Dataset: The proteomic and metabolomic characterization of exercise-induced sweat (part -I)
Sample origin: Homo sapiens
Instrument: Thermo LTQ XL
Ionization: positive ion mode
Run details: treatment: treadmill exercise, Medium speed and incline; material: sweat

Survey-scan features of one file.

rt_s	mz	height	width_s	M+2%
133	87.091	1.3e5	4	-
136	124.086	1.2e5	3	-
137	87.091	1.2e5	3	-
137	139.050	1.2e5	2	-
137	73.076	9.9e4	2	-
138	74.060	1.4e5	4	-
139	90.091	8.9e4	2	-
141	116.070	1.3e5	2	-
143	90.091	1.0e5	3	-
143	90.055	1.3e5	5	-
149	195.122	1.1e5	1	-
151	83.060	1.0e5	2	-
151	186.884	1.2e5	1	-
152	195.122	1.2e5	4	-
156	409.150	1.3e5	5	-
158	61.039	1.2e5	5	-
158	195.122	1.1e5	1	-
159	116.089	1.2e5	1	-
160	90.055	1.1e5	4	-
162	409.154	1.1e5	1	-
162	90.055	1.2e5	2	-
163	90.091	8.1e4	2	-
163	61.039	1.3e5	1	-
164	124.087	9.5e4	2	-
165	87.092	1.1e5	4	-
166	186.870	1.3e5	1	-
166	409.150	1.1e5	1	-
168	90.055	1.0e5	1	-
171	90.055	1.3e5	4	-
172	74.060	1.3e5	2	-
172	139.050	1.4e5	3	-
173	120.080	1.3e5	2	-
176	61.039	9.4e4	1	-
180	409.150	1.4e5	2	-
180	90.055	1.0e5	5	-
181	74.060	1.4e5	8	-
181	61.039	1.0e5	4	-
184	195.122	1.1e5	2	-
186	74.060	1.2e5	3	-
186	87.092	8.6e4	1	-
188	87.091	1.2e5	3	-
190	61.039	9.6e4	2	-
191	133.105	7.2e4	2	-
192	124.087	1.4e5	4	-
192	87.091	1.3e5	2	-
192	75.100	1.2e5	2	-
192	61.039	1.0e5	1	-
193	186.879	1.4e5	2	-
193	115.086	1.1e5	2	-
194	90.055	8.8e4	3	-
195	87.091	1.3e5	2	-
196	115.086	1.0e5	3	-
197	124.086	1.3e5	1	-
197	409.151	1.3e5	1	-
197	61.039	1.1e5	5	-
199	87.092	1.2e5	3	-
199	195.123	1.1e5	3	-
203	195.123	1.1e5	4	-
203	86.096	1.1e5	3	-
206	125.937	1.4e5	5	-
207	86.096	1.1e5	1	-
207	186.867	1.2e5	2	-
208	74.060	1.4e5	7	-
208	409.150	1.3e5	3	-
209	61.039	9.1e4	2	-
210	87.091	1.2e5	5	-
212	84.911	1.1e5	1	-
213	195.122	1.2e5	2	-
213	87.091	1.4e5	3	-
214	73.076	1.1e5	3	-
217	195.122	1.0e5	1	-
218	90.055	9.7e4	1	-
219	273.167	1.4e5	5	-
219	409.153	1.3e5	1	-
226	112.896	9.2e4	1	-
228	77.091	9.8e4	3	-
228	112.895	1.4e5	1	-
229	208.884	1.2e5	3	-
230	292.844	1.4e5	3	-
233	79.996	1.3e5	1	-
234	86.096	1.3e5	2	-
235	112.895	1.2e5	1	-
236	124.922	1.3e5	4	-
237	90.055	1.3e5	4	-
238	80.986	1.4e5	7	-
239	292.846	1.1e5	1	-
241	292.845	1.2e5	2	-
244	72.080	9.3e4	2	-
247	90.055	1.2e5	4	-
249	105.042	1.4e5	2	-
249	74.060	1.3e5	3	-
250	124.087	1.1e5	7	-
252	90.055	1.2e5	1	-
252	86.096	1.2e5	3	-
252	105.042	8.7e4	2	-
253	90.055	1.2e5	1	-
255	347.182	1.2e5	1	-
258	122.924	9.8e4	2	-
260	61.039	9.7e4	3	-
261	122.924	1.0e5	1	-
261	124.086	1.2e5	9	-
262	186.865	1.3e5	1	-
262	90.055	1.1e5	3	-
262	233.079	1.1e5	2	-
263	90.054	1.2e5	2	-
264	233.078	1.3e5	3	-
264	186.846	8.1e4	2	-
265	251.187	1.2e5	2	-
267	74.060	1.1e5	5	-
268	87.091	1.0e5	3	-
269	73.076	9.1e4	3	-
269	186.883	1.3e5	2	-
271	86.096	1.1e5	2	-
272	216.923	1.3e5	2	-
272	74.060	9.8e4	1	-
275	81.987	1.1e5	2	-
277	88.075	1.3e5	2	-
278	160.968	1.1e5	2	-
289	106.039	1.2e5	1	-
289	242.926	1.2e5	2	-
290	228.955	1.3e5	1	-
295	87.092	1.1e5	1	-
295	124.100	1.2e5	6	-
296	136.982	1.2e5	2	-
296	186.850	1.2e5	1	-
298	122.084	1.1e5	2	-
304	87.091	1.1e5	3	-
307	65.013	9.2e4	5	-
308	87.091	1.1e5	2	-
311	124.099	1.4e5	4	-
311	164.030	1.0e5	2	-
312	125.076	1.1e5	1	-
314	122.084	1.0e5	1	-
315	124.100	1.1e5	2	-
316	125.076	1.3e5	6	-
317	90.091	1.2e5	3	-
317	81.988	1.4e5	4	-
319	186.893	1.3e5	2	-
319	81.988	1.2e5	3	-
320	124.100	1.0e5	2	-
320	106.046	1.2e5	2	-
322	86.096	7.1e4	1	-
323	124.100	1.1e5	2	-
324	125.075	1.2e5	3	-
324	106.046	9.1e4	3	-
324	251.185	1.0e5	3	-
326	75.100	9.0e4	2	-
328	81.988	1.3e5	9	-
329	122.084	1.2e5	2	-
330	86.096	1.0e5	2	-
330	186.864	1.4e5	2	-
333	125.075	1.1e5	1	-
335	72.080	1.4e5	8	-
335	124.087	1.1e5	1	-
336	75.099	9.2e4	2	-
337	124.086	8.9e4	1	-
339	75.099	9.7e4	3	-
339	90.976	1.3e5	3	-
339	94.062	1.1e5	2	-
341	90.091	1.2e5	3	-
341	251.186	1.1e5	2	-
342	75.100	1.3e5	2	-
348	81.988	1.2e5	2	-
349	72.080	1.4e5	3	-
350	251.184	1.3e5	3	-
352	115.086	1.3e5	3	-
353	226.952	1.4e5	2	-
354	81.988	1.3e5	4	-
355	79.043	1.2e5	2	-
357	115.086	1.4e5	6	-
359	73.076	1.1e5	2	-
360	75.100	1.4e5	5	-
360	86.096	1.2e5	4	-
361	186.874	1.3e5	1	-
361	186.886	1.4e5	1	-
362	86.096	1.1e5	1	-
363	158.964	1.1e5	2	-
363	73.076	8.9e4	2	-
367	124.087	1.1e5	1	-
369	76.039	1.4e5	2	-
372	86.096	1.4e5	2	-
373	73.076	1.2e5	3	-
374	83.060	1.4e5	3	-
377	139.119	1.4e5	2	-
377	73.075	9.7e4	1	-
377	72.081	1.4e5	5	-
380	220.068	1.2e5	1	-
384	115.086	1.1e5	2	-
385	251.185	1.4e5	2	-
387	73.076	9.4e4	1	-
390	124.086	1.2e5	2	-
393	110.071	1.2e5	1	-
398	251.185	1.2e5	2	-
401	86.096	1.2e5	4	-
403	75.099	1.4e5	1	-
404	115.086	1.0e5	1	-
415	73.076	1.2e5	3	-
423	124.087	1.2e5	2	-
428	217.104	1.0e5	2	-
428	186.906	1.4e5	1	-
435	75.099	1.3e5	2	-
441	72.081	1.3e5	2	-
442	212.148	1.0e5	1	-
443	86.096	1.3e5	3	-
445	124.087	1.2e5	2	-
448	251.184	1.1e5	2	-
450	72.081	1.4e5	4	-
450	70.065	1.1e5	1	-
451	212.149	1.0e5	2	-
455	70.065	1.4e5	1	-
461	139.119	1.4e5	3	-
465	124.087	1.3e5	1	-
468	139.119	1.4e5	2	-
469	124.086	1.3e5	2	-
472	251.185	1.3e5	2	-
472	124.087	1.1e5	1	-
474	139.119	1.1e5	3	-
478	73.076	1.2e5	2	-
479	72.081	1.2e5	1	-
484	73.076	9.4e4	1	-
491	139.118	1.4e5	1	-
495	72.080	1.4e5	2	-
504	73.076	1.3e5	4	-
504	139.119	1.3e5	4	-
508	72.081	1.3e5	3	-
508	83.060	1.2e5	2	-
514	139.119	1.4e5	2	-
520	72.080	1.3e5	1	-
522	72.080	1.1e5	2	-
523	86.096	1.2e5	1	-
535	72.081	1.3e5	2	-
547	90.091	1.3e5	1	-
549	139.118	1.3e5	2	-
553	90.091	1.2e5	2	-
562	72.081	1.4e5	1	-
563	212.148	1.3e5	1	-
568	86.096	1.3e5	2	-
572	73.076	1.3e5	2	-
577	102.127	1.4e5	2	-
584	73.076	1.4e5	1	-
602	102.127	1.3e5	2	-
603	73.076	1.4e5	2	-
605	86.096	1.2e5	1	-
610	75.100	1.4e5	2	-
610	73.076	1.2e5	2	-
611	72.080	1.4e5	2	-
628	86.096	1.3e5	3	-
655	120.065	1.4e5	2	-
661	72.081	1.4e5	1	-
668	70.065	1.2e5	1	-
673	94.061	1.4e5	1	-
702	70.065	1.2e5	2	-
743	83.060	1.2e5	1	-
760	73.076	1.3e5	3	-
766	70.065	1.3e5	2	-
774	105.042	1.3e5	2	-
777	73.076	1.2e5	1	-
783	87.091	1.3e5	1	-
784	79.990	1.1e5	1	-
787	76.039	1.2e5	2	-
788	102.127	1.3e5	3	-
788	90.091	1.3e5	1	-
790	87.091	1.4e5	2	-
791	124.086	1.4e5	2	-
792	105.042	1.4e5	2	-
794	83.060	1.3e5	2	-
795	76.039	1.2e5	2	-
801	83.060	1.2e5	1	-
801	124.087	1.3e5	2	-
803	76.039	1.1e5	2	-
803	186.891	1.3e5	2	-
804	105.042	1.2e5	4	-
805	70.065	1.3e5	3	-
806	102.127	1.4e5	2	-
808	139.118	9.7e4	2	-
810	83.060	1.3e5	1	-
815	73.076	1.4e5	1	-
815	72.080	1.3e5	3	-
818	90.091	1.3e5	2	-
819	73.076	1.3e5	3	-
819	273.165	1.3e5	2	-
819	105.042	1.1e5	2	-
823	122.084	1.3e5	9	-
826	273.167	1.4e5	1	-
827	76.039	1.1e5	1	-
829	73.076	1.2e5	4	-
830	87.091	1.3e5	4	-
832	72.080	9.5e4	1	-
833	122.084	1.3e5	1	-
834	73.076	1.2e5	1	-
835	79.990	1.2e5	3	-
843	86.096	1.2e5	1	-
843	105.042	1.2e5	3	-
845	73.076	1.2e5	3	-
846	87.091	1.3e5	2	-
846	251.185	1.2e5	2	-
846	86.096	1.3e5	2	-
850	86.096	1.2e5	2	-
851	90.092	1.0e5	1	-
852	86.096	1.3e5	3	-
853	83.060	1.1e5	1	-
854	75.099	1.2e5	3	-
855	83.060	8.9e4	2	-
856	86.096	1.2e5	1	-
856	75.100	1.3e5	5	-
858	166.087	8.2e4	1	-
864	75.100	1.1e5	3	-
867	86.096	1.2e5	2	-
869	73.076	1.0e5	2	-
872	75.100	1.4e5	9	-
880	217.105	1.2e5	3	-
880	75.099	1.1e5	4	-
880	83.060	1.3e5	4	-
881	73.076	1.2e5	1	-
884	186.889	1.3e5	3	-
886	251.184	9.1e4	1	-
887	195.122	1.4e5	9	-
887	83.060	1.3e5	4	-
890	73.076	1.1e5	3	-
890	76.039	9.3e4	1	-
891	83.060	1.4e5	3	-
892	217.104	1.2e5	3	-
892	86.096	1.4e5	4	-
896	75.099	1.1e5	2	-
896	86.096	1.4e5	2	-
899	86.096	1.4e5	2	-
900	75.099	1.0e5	2	-
900	139.119	8.5e4	1	-
901	76.039	8.2e4	2	-
903	195.123	1.3e5	3	-
904	217.104	1.4e5	2	-
905	86.096	1.2e5	2	-
908	75.099	9.0e4	1	-
908	195.123	1.4e5	4	-
912	73.076	8.6e4	1	-
915	112.086	1.1e5	1	-
915	139.119	1.2e5	1	-
917	75.100	1.2e5	4	-
920	86.096	1.2e5	5	-
921	83.060	1.0e5	1	-
922	195.122	1.3e5	5	-
924	76.039	7.6e4	3	-
926	83.060	1.2e5	2	-
927	86.096	1.2e5	2	-
930	86.096	9.4e4	1	-
931	83.060	1.4e5	3	-
931	75.100	1.2e5	2	-
933	73.076	9.3e4	2	-
934	186.860	1.2e5	2	-
934	86.096	1.1e5	2	-
934	83.060	1.2e5	4	-
939	217.106	1.1e5	2	-
940	73.076	1.0e5	2	-
942	195.122	1.1e5	1	-
942	83.060	1.3e5	5	-
942	75.100	1.4e5	1	-
943	73.076	9.9e4	3	-
945	83.060	1.4e5	4	-
947	273.169	1.0e5	1	-
948	86.096	1.1e5	2	-
950	74.060	1.1e5	2	-
954	409.149	1.1e5	2	-
956	217.105	1.2e5	1	-
957	83.060	1.2e5	2	-
958	73.076	1.0e5	2	-
958	195.122	1.1e5	2	-
958	273.168	1.1e5	2	-
959	186.884	1.4e5	1	-
964	86.096	1.4e5	2	-
965	195.123	1.1e5	3	-
965	217.105	1.1e5	1	-
970	73.076	9.3e4	1	-
973	83.060	1.1e5	2	-
976	124.087	1.3e5	2	-
976	73.076	1.2e5	3	-
977	72.080	8.4e4	1	-
979	195.122	1.2e5	2	-
982	124.087	1.1e5	1	-
983	83.060	1.3e5	4	-
986	86.096	1.3e5	9	-
987	124.086	1.1e5	1	-
990	124.087	1.1e5	2	-
990	195.122	1.1e5	1	-
991	186.862	1.3e5	1	-
991	73.076	7.8e4	2	-
993	86.096	1.1e5	2	-
995	73.076	1.1e5	1	-
996	74.060	1.2e5	3	-
996	195.121	1.2e5	1	-
996	72.081	9.9e4	1	-
998	83.060	1.2e5	7	-
998	87.091	8.9e4	1	-
999	73.076	8.9e4	2	-
1001	74.060	1.3e5	4	-
1002	186.882	1.4e5	1	-
1002	186.855	1.2e5	1	-
1003	195.122	1.0e5	1	-
1009	273.167	1.4e5	2	-
1009	87.091	9.7e4	2	-
1009	217.105	1.3e5	2	-
